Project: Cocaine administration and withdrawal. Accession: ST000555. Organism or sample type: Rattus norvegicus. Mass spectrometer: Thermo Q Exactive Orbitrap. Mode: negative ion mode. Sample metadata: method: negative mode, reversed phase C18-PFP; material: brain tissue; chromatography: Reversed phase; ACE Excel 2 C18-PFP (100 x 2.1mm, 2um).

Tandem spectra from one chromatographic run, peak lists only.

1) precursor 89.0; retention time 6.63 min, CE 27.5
| m/z | rel. int. |
|---|---|
| 71.0 | 6 |
| 88.9 | 999 |

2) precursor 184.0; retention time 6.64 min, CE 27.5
| m/z | rel. int. |
|---|---|
| 57.1 | 78 |
| 85.0 | 61 |
| 88.9 | 602 |
| 93.1 | 36 |
| 109.0 | 119 |
| 116.9 | 53 |
| 125.0 | 55 |
| 139.0 | 632 |
| 140.0 | 147 |
| 140.9 | 37 |
| 150.9 | 55 |
| 155.2 | 36 |
| 164.9 | 999 |
| 174.9 | 42 |

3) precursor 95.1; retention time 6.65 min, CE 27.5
| m/z | rel. int. |
|---|---|
| 93.9 | 68 |
| 94.9 | 999 |

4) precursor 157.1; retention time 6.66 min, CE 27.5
| m/z | rel. int. |
|---|---|
| 95.0 | 13 |
| 101.9 | 6 |
| 111.0 | 12 |
| 112.9 | 109 |
| 126.9 | 7 |
| 139.1 | 113 |
| 157.2 | 999 |

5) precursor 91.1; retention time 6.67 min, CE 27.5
| m/z | rel. int. |
|---|---|
| 59.0 | 61 |
| 70.9 | 75 |
| 88.0 | 6 |
| 89.0 | 40 |
| 90.9 | 999 |

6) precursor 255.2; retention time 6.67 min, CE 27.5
| m/z | rel. int. |
|---|---|
| 185.0 | 75 |
| 191.8 | 38 |
| 210.9 | 88 |
| 212.1 | 36 |
| 222.0 | 65 |
| 232.4 | 39 |
| 233.0 | 37 |
| 235.6 | 148 |
| 236.9 | 999 |
| 237.9 | 98 |
| 242.1 | 43 |
| 245.9 | 116 |
| 246.9 | 183 |
| 255.2 | 159 |

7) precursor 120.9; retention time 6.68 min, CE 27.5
| m/z | rel. int. |
|---|---|
| 77.0 | 30 |
| 120.9 | 999 |

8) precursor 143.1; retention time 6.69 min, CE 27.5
| m/z | rel. int. |
|---|---|
| 68.9 | 9 |
| 98.0 | 14 |
| 99.0 | 22 |
| 113.0 | 17 |
| 115.0 | 21 |
| 124.0 | 7 |
| 125.2 | 43 |
| 143.0 | 999 |

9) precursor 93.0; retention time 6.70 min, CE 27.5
| m/z | rel. int. |
|---|---|
| 92.9 | 999 |

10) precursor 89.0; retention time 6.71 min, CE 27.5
| m/z | rel. int. |
|---|---|
| 89.0 | 999 |

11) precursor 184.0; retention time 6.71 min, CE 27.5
| m/z | rel. int. |
|---|---|
| 68.9 | 266 |
| 89.0 | 668 |
| 101.2 | 120 |
| 109.0 | 151 |
| 113.1 | 131 |
| 121.0 | 157 |
| 124.9 | 390 |
| 138.9 | 999 |
| 140.1 | 438 |
| 141.2 | 134 |
| 141.9 | 97 |
| 155.2 | 101 |
| 165.0 | 929 |
| 166.0 | 196 |

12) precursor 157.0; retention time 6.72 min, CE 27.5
| m/z | rel. int. |
|---|---|
| 85.0 | 11 |
| 95.0 | 7 |
| 96.0 | 5 |
| 101.0 | 27 |
| 111.1 | 16 |
| 112.2 | 11 |
| 113.0 | 66 |
| 114.0 | 9 |
| 126.9 | 6 |
| 128.0 | 12 |
| 139.1 | 61 |
| 157.0 | 999 |

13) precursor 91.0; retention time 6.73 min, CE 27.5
| m/z | rel. int. |
|---|---|
| 58.9 | 50 |
| 71.0 | 59 |
| 88.9 | 50 |
| 91.0 | 999 |

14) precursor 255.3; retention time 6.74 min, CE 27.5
| m/z | rel. int. |
|---|---|
| 193.2 | 34 |
| 211.0 | 154 |
| 212.1 | 31 |
| 235.9 | 70 |
| 236.9 | 999 |
| 237.9 | 44 |
| 245.1 | 70 |
| 246.7 | 163 |
| 255.2 | 338 |

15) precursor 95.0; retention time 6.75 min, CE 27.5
| m/z | rel. int. |
|---|---|
| 94.1 | 68 |
| 94.9 | 999 |

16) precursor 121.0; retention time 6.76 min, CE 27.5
| m/z | rel. int. |
|---|---|
| 77.0 | 29 |
| 93.0 | 7 |
| 121.0 | 999 |

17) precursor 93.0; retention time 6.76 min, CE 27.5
| m/z | rel. int. |
|---|---|
| 92.9 | 999 |

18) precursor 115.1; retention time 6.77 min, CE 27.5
| m/z | rel. int. |
|---|---|
| 71.1 | 12 |
| 96.9 | 17 |
| 114.9 | 999 |

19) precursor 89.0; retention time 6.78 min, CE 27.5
| m/z | rel. int. |
|---|---|
| 88.2 | 70 |
| 88.9 | 999 |

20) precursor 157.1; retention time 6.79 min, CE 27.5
| m/z | rel. int. |
|---|---|
| 59.0 | 14 |
| 71.0 | 19 |
| 83.0 | 6 |
| 94.9 | 15 |
| 100.9 | 36 |
| 112.0 | 12 |
| 112.9 | 86 |
| 113.9 | 16 |
| 126.9 | 8 |
| 127.9 | 9 |
| 128.9 | 10 |
| 137.9 | 10 |
| 138.7 | 80 |
| 157.1 | 999 |

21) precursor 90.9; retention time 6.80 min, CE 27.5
| m/z | rel. int. |
|---|---|
| 59.0 | 45 |
| 70.9 | 54 |
| 88.9 | 75 |
| 91.0 | 999 |

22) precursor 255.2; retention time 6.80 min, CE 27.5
| m/z | rel. int. |
|---|---|
| 191.6 | 65 |
| 210.1 | 68 |
| 211.2 | 154 |
| 212.1 | 97 |
| 233.1 | 46 |
| 236.1 | 190 |
| 237.0 | 999 |
| 238.0 | 155 |
| 239.9 | 48 |
| 245.3 | 116 |
| 246.2 | 253 |
| 247.0 | 282 |
| 254.8 | 360 |
| 255.4 | 92 |

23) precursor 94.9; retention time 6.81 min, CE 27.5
| m/z | rel. int. |
|---|---|
| 94.1 | 76 |
| 94.9 | 999 |

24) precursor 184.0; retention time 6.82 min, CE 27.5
| m/z | rel. int. |
|---|---|
| 68.9 | 234 |
| 73.0 | 259 |
| 89.0 | 808 |
| 101.1 | 358 |
| 110.9 | 173 |
| 112.0 | 174 |
| 125.0 | 258 |
| 137.0 | 129 |
| 139.0 | 999 |
| 140.0 | 318 |
| 151.0 | 141 |
| 153.0 | 179 |
| 154.7 | 228 |
| 165.0 | 902 |

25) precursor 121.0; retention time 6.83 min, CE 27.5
| m/z | rel. int. |
|---|---|
| 76.9 | 35 |
| 93.1 | 7 |
| 120.9 | 999 |

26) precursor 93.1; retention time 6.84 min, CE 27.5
| m/z | rel. int. |
|---|---|
| 92.9 | 999 |

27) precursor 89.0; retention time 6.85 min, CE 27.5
| m/z | rel. int. |
|---|---|
| 88.9 | 999 |

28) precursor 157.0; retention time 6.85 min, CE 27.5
| m/z | rel. int. |
|---|---|
| 100.9 | 11 |
| 111.1 | 15 |
| 112.9 | 81 |
| 113.9 | 7 |
| 115.1 | 6 |
| 127.0 | 6 |
| 128.0 | 10 |
| 129.0 | 14 |
| 138.9 | 62 |
| 141.1 | 8 |
| 157.0 | 999 |

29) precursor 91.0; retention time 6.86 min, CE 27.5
| m/z | rel. int. |
|---|---|
| 58.8 | 31 |
| 71.0 | 78 |
| 88.9 | 23 |
| 91.0 | 999 |

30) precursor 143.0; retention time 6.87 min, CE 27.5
| m/z | rel. int. |
|---|---|
| 59.0 | 7 |
| 98.3 | 18 |
| 99.1 | 30 |
| 100.1 | 8 |
| 110.6 | 12 |
| 114.8 | 9 |
| 125.0 | 58 |
| 143.0 | 999 |
